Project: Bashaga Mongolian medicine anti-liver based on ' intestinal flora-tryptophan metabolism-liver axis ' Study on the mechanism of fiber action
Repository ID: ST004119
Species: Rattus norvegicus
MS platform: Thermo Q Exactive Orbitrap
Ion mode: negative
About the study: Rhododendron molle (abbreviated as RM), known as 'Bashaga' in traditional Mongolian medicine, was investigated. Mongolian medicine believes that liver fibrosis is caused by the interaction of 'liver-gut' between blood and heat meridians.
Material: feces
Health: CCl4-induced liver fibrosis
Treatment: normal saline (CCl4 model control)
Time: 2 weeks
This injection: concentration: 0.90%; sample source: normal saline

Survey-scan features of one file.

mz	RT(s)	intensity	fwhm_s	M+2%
424.128	623	9.9e4	6	-
512.313	623	9.1e4	15	-
125.928	623	8.3e4	23	-
585.415	623	7.3e4	11	-
342.873	623	6.0e4	60	-
286.884	623	5.9e4	11	-
266.985	623	2.0e4	19	-
129.055	623	1.7e4	30	-
220.948	623	1.2e4	25	-
426.120	626	3.8e5	6	-
267.928	626	1.5e5	34	-
339.148	626	1.3e5	6	-
238.835	626	6.4e4	9	-
316.921	626	4.2e4	13	-
376.853	626	3.6e4	11	-
374.880	626	1.8e4	21	-
274.885	628	5.9e4	38	-
367.919	628	5.4e4	9	-
456.839	628	4.1e4	15	-
195.138	628	3.7e4	9	-
435.906	628	3.3e4	23	-
207.102	628	2.9e4	25	-
193.086	630	1.0e5	66	-
116.893	630	3.9e4	17	-
511.309	632	3.7e5	19	-
442.071	632	2.6e5	9	-
194.905	632	2.6e5	9	-
231.931	632	2.5e5	24	-
116.924	632	2.0e5	47	-
469.257	632	1.9e5	24	-
408.161	632	1.5e5	15	-
356.047	632	1.5e5	15	-
378.151	632	1.4e5	11	-
237.061	632	1.1e5	53	-
493.351	632	9.6e4	19	-
331.973	632	9.5e4	15	-
346.997	632	8.0e4	26	-
260.916	632	7.4e4	11	-
116.894	632	6.3e4	19	-
102.955	632	4.3e4	30	-
600.521	634	3.5e5	11	-
781.305	634	3.2e5	11	25
382.160	634	2.9e5	9	-
384.935	634	2.8e5	9	-
181.071	634	2.7e5	30	-
353.954	634	2.7e5	11	-
180.972	634	2.5e5	9	-
279.233	634	2.5e5	6	-
452.923	634	2.4e5	13	-
160.024	634	2.4e5	11	-
301.033	634	2.4e5	11	-
285.967	634	2.3e5	13	-
329.028	634	2.3e5	11	-
497.294	634	2.3e5	9	-
121.028	634	2.2e5	11	-
440.075	634	1.9e5	11	-
115.915	634	1.7e5	32	-
209.066	634	1.5e5	15	-
414.127	634	1.5e5	11	-
466.166	634	1.4e5	9	-
590.492	634	1.4e5	11	-
263.985	634	1.3e5	11	-
396.891	634	1.3e5	11	-
197.962	634	1.3e5	53	-
424.156	634	1.2e5	13	-
421.942	634	1.1e5	11	-
136.025	634	1.1e5	9	-
160.934	634	1.1e5	17	-
331.025	634	1.0e5	9	-
489.930	634	9.4e4	11	-
462.142	634	9.0e4	9	-
431.193	634	8.7e4	15	-
137.009	634	8.6e4	13	-
306.919	634	8.4e4	11	-
469.913	634	8.4e4	9	-
401.925	634	8.3e4	38	-
554.890	634	3.9e4	15	-
265.056	634	3.7e4	17	-
273.038	634	3.3e4	13	-
536.356	634	3.0e4	17	-
764.901	634	2.9e4	45	-
154.036	634	2.9e4	21	-
215.845	634	2.7e4	13	-
134.851	634	2.3e4	26	-
475.343	636	3.6e5	6	-
575.267	636	2.2e5	6	-
333.938	636	2.0e5	53	-
551.305	636	1.6e5	11	-
519.366	636	1.5e5	13	-
176.842	636	1.4e5	30	-
525.289	636	1.1e5	24	-
548.072	636	8.1e4	17	-
180.839	636	7.3e4	13	-
178.839	636	6.4e4	21	-
115.954	636	5.8e4	11	-
216.944	636	5.7e4	11	-
153.004	636	5.1e4	19	-
303.030	636	3.4e4	24	-
150.888	638	1.9e5	24	-
184.915	638	1.4e5	94	-
328.052	638	1.3e5	13	-
105.959	638	1.3e5	43	-
185.968	638	7.3e4	21	-
149.009	638	7.2e4	13	-
134.899	638	7.0e4	13	-
134.888	638	6.7e4	13	-
181.000	638	5.8e4	19	-
264.945	638	5.7e4	17	-
321.043	638	5.6e4	17	-
444.841	638	5.2e4	15	-
299.259	641	1.7e5	9	-
547.071	641	1.1e5	21	-
257.846	641	8.4e4	68	-
255.922	641	6.5e4	8	-
309.171	641	6.0e4	15	-
486.903	641	4.8e4	43	-
203.904	641	4.0e4	9	-
359.863	643	6.6e4	70	-
412.289	643	5.6e4	6	-
470.261	643	4.2e4	26	-
208.977	643	3.9e4	13	-
315.878	643	1.7e4	19	-
137.023	645	1.8e5	90	-
265.951	645	1.3e5	62	-
198.933	645	3.6e4	28	-
117.018	645	3.3e4	21	-
138.018	645	3.1e4	34	-
343.925	645	2.0e4	13	-
211.914	645	1.6e4	21	-
370.944	647	1.4e5	43	-
375.185	647	6.5e4	11	-
306.823	647	6.0e4	25	-
302.957	647	5.7e4	34	-
491.284	647	5.1e4	13	-
537.900	647	4.9e4	17	-
340.899	647	4.8e4	30	-
215.001	647	2.2e4	19	-
514.798	647	2.2e4	15	-
395.316	647	1.8e4	13	-
349.834	647	1.7e4	21	-
203.910	647	1.3e4	17	-
119.946	649	2.9e5	75	-
282.941	649	8.5e4	47	-
613.445	649	7.2e4	21	-
348.962	649	6.4e4	11	-
212.910	649	6.2e4	30	-
173.925	649	4.4e4	11	-
340.236	649	4.1e4	13	-
347.861	649	3.7e4	11	-
216.013	649	3.7e4	13	-
182.006	649	2.2e4	19	-
425.877	649	2.2e4	17	-
482.929	649	2.2e4	15	-
676.440	649	2.0e4	19	-
451.802	649	2.0e4	15	-
546.809	649	1.7e4	19	-
591.463	651	2.3e5	43	-
313.238	651	2.0e5	6	-
204.924	651	9.1e4	49	-
418.916	651	7.2e4	38	-
174.886	651	6.8e4	64	-
189.850	651	3.2e4	13	-
417.337	653	1.3e5	30	-
463.343	653	7.1e4	15	-
219.872	653	6.8e4	26	-
257.856	653	4.1e4	28	-
380.317	656	1.4e5	13	-
220.846	656	5.6e4	15	-
352.905	656	5.0e4	43	-
378.753	656	4.5e4	15	-
239.129	656	4.1e4	23	-
393.843	656	4.1e4	13	-
145.050	656	4.0e4	38	-
511.778	656	4.0e4	19	-
433.864	656	3.7e4	17	-
391.801	656	1.8e4	19	-
653.509	656	1.4e4	19	-
284.841	658	2.2e5	34	-
387.935	658	8.9e4	49	-
295.923	658	8.9e4	32	-
214.953	658	8.2e4	51	-
191.107	658	6.9e4	19	-
297.888	658	5.6e4	19	-
377.273	658	4.1e4	15	-
467.844	658	3.7e4	26	-
116.894	658	3.6e4	23	-
202.881	658	3.4e4	17	-
360.916	658	3.4e4	43	-
200.954	658	3.3e4	36	-
455.922	658	3.2e4	32	-
348.912	658	3.2e4	19	-
174.001	658	3.1e4	25	-
211.882	658	3.0e4	28	-
224.803	658	2.8e4	40	-
221.869	658	1.9e4	28	-
146.921	660	1.7e5	36	-
299.259	660	1.6e5	17	-
323.813	660	1.5e5	45	-
238.835	660	7.4e4	30	-
503.893	660	5.6e4	25	-
